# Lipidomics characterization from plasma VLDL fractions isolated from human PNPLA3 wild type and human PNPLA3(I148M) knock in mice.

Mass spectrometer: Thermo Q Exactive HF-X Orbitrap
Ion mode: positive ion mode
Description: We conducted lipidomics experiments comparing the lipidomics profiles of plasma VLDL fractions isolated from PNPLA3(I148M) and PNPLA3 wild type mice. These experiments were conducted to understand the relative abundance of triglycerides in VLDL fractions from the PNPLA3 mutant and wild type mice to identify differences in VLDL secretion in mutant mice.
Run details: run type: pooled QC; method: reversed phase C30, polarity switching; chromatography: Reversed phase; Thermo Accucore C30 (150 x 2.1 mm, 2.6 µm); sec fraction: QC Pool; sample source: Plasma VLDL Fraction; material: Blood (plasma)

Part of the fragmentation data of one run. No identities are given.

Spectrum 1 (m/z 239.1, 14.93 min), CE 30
62.8 / 39.4;
62.8 / 46.7;
62.9 / 41.3;
67.4 / 41.9;
74.1 / 40.8;
77.2 / 43.8;
79.1 / 45.7;
89.7 / 38.0;
103.6 / 37.1;
106.4 / 46.5;
106.9 / 39.8;
115.0 / 38.1;
119.5 / 40.8;
173.6 / 41.0;
178.9 / 38.1;
197.9 / 41.7;
218.1 / 42.1;
223.0 / 100.0

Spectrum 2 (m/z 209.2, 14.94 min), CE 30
56.1 / 78.1;
56.8 / 83.0;
62.8 / 97.8;
62.8 / 76.9;
63.2 / 84.9;
65.3 / 86.3;
65.4 / 86.1;
73.9 / 95.1;
77.3 / 85.3;
80.6 / 89.2;
97.1 / 81.0;
107.3 / 100.0;
114.8 / 95.0;
115.3 / 91.7;
148.8 / 92.3;
156.3 / 86.8

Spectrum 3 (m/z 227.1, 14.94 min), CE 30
58.4 / 56.3;
59.7 / 58.3;
60.9 / 59.4;
62.8 / 65.4;
63.5 / 62.1;
63.5 / 79.1;
66.0 / 70.2;
68.6 / 56.5;
68.7 / 70.7;
70.8 / 58.4;
71.6 / 57.8;
75.1 / 57.6;
77.6 / 62.1;
83.1 / 62.8;
91.9 / 59.5;
152.4 / 64.5;
224.9 / 78.5;
224.9 / 100.0

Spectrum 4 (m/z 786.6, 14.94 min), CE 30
55.2 / 43.1;
65.5 / 49.7;
71.1 / 40.3;
84.5 / 46.5;
88.6 / 40.2;
102.1 / 44.4;
103.8 / 41.6;
115.3 / 46.4;
122.7 / 42.1;
128.6 / 49.6;
137.0 / 40.6;
147.3 / 39.4;
200.0 / 39.8;
225.2 / 100.0;
229.4 / 45.0;
355.0 / 43.2;
386.1 / 49.9;
686.7 / 48.6

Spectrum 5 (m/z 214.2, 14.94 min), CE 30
56.8 / 60.6;
61.3 / 70.8;
62.9 / 92.5;
62.9 / 74.2;
65.3 / 63.0;
65.4 / 100.0;
65.5 / 93.4;
71.0 / 80.0;
77.3 / 76.3;
92.8 / 80.4;
102.3 / 73.8;
107.6 / 75.0;
113.4 / 77.4;
162.9 / 69.0

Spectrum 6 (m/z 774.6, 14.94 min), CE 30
62.9 / 38.1;
62.9 / 33.1;
63.0 / 32.3;
65.4 / 34.7;
68.0 / 34.0;
68.1 / 41.3;
77.2 / 36.3;
77.4 / 35.1;
83.0 / 33.8;
134.7 / 32.7;
154.2 / 35.2;
189.1 / 34.0;
224.4 / 100.0;
240.3 / 32.3;
299.8 / 32.7;
329.4 / 32.5;
349.9 / 36.4;
643.2 / 40.2

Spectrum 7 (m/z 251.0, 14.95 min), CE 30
61.5 / 49.4;
63.5 / 57.7;
63.5 / 55.3;
68.7 / 60.5;
71.8 / 51.5;
76.1 / 49.1;
89.7 / 47.6;
89.7 / 40.9;
103.1 / 54.6;
111.0 / 50.2;
114.9 / 48.9;
141.1 / 52.2;
148.2 / 51.9;
224.3 / 100.0;
238.7 / 49.9

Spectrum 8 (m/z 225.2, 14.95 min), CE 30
50.1 / 75.8;
50.7 / 77.1;
51.6 / 80.6;
52.5 / 80.1;
63.0 / 84.6;
64.6 / 71.9;
65.4 / 81.2;
65.4 / 77.4;
65.4 / 92.1;
65.4 / 100.0;
68.1 / 79.6;
69.7 / 98.0;
85.1 / 72.8;
92.9 / 82.8;
97.5 / 90.7;
110.8 / 81.1;
112.6 / 84.8;
197.0 / 75.9

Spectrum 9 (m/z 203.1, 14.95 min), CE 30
51.0 / 78.3;
52.2 / 75.7;
58.2 / 76.1;
61.3 / 79.5;
62.8 / 100.0;
62.9 / 92.0;
65.4 / 88.6;
65.4 / 93.3;
74.0 / 88.5;
74.1 / 83.3;
80.8 / 85.5;
88.5 / 81.5;
105.7 / 90.5;
116.1 / 85.8;
117.9 / 84.4;
162.8 / 83.0;
169.3 / 86.3;
196.6 / 94.1

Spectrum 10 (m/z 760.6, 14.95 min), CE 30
65.4 / 26.2;
70.9 / 30.2;
74.0 / 25.1;
84.4 / 30.5;
117.9 / 27.4;
135.9 / 26.8;
141.6 / 27.3;
147.9 / 26.0;
247.9 / 26.3;
301.5 / 100.0;
431.4 / 26.8;
451.7 / 27.5;
546.7 / 27.8;
674.2 / 27.1;
681.9 / 26.5;
692.5 / 29.7;
729.3 / 29.2;
742.3 / 27.4

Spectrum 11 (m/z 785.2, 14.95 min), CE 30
62.8 / 31.0;
62.9 / 37.0;
65.4 / 34.1;
65.4 / 35.7;
68.1 / 35.9;
81.6 / 33.2;
83.9 / 30.9;
105.7 / 30.4;
107.5 / 30.2;
123.8 / 30.2;
176.4 / 30.8;
294.9 / 34.0;
300.1 / 34.0;
301.5 / 100.0;
307.2 / 31.9;
330.3 / 37.0;
625.5 / 36.7;
678.1 / 32.3

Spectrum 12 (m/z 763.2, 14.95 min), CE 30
61.0 / 36.2;
63.3 / 34.6;
63.3 / 31.6;
63.4 / 43.2;
65.9 / 36.0;
68.7 / 32.4;
96.7 / 31.8;
103.0 / 33.8;
115.9 / 33.2;
123.0 / 31.5;
228.3 / 33.6;
301.5 / 100.0;
349.2 / 35.0;
412.4 / 33.2;
441.0 / 33.1;
479.6 / 33.8;
523.1 / 41.5;
609.4 / 40.6
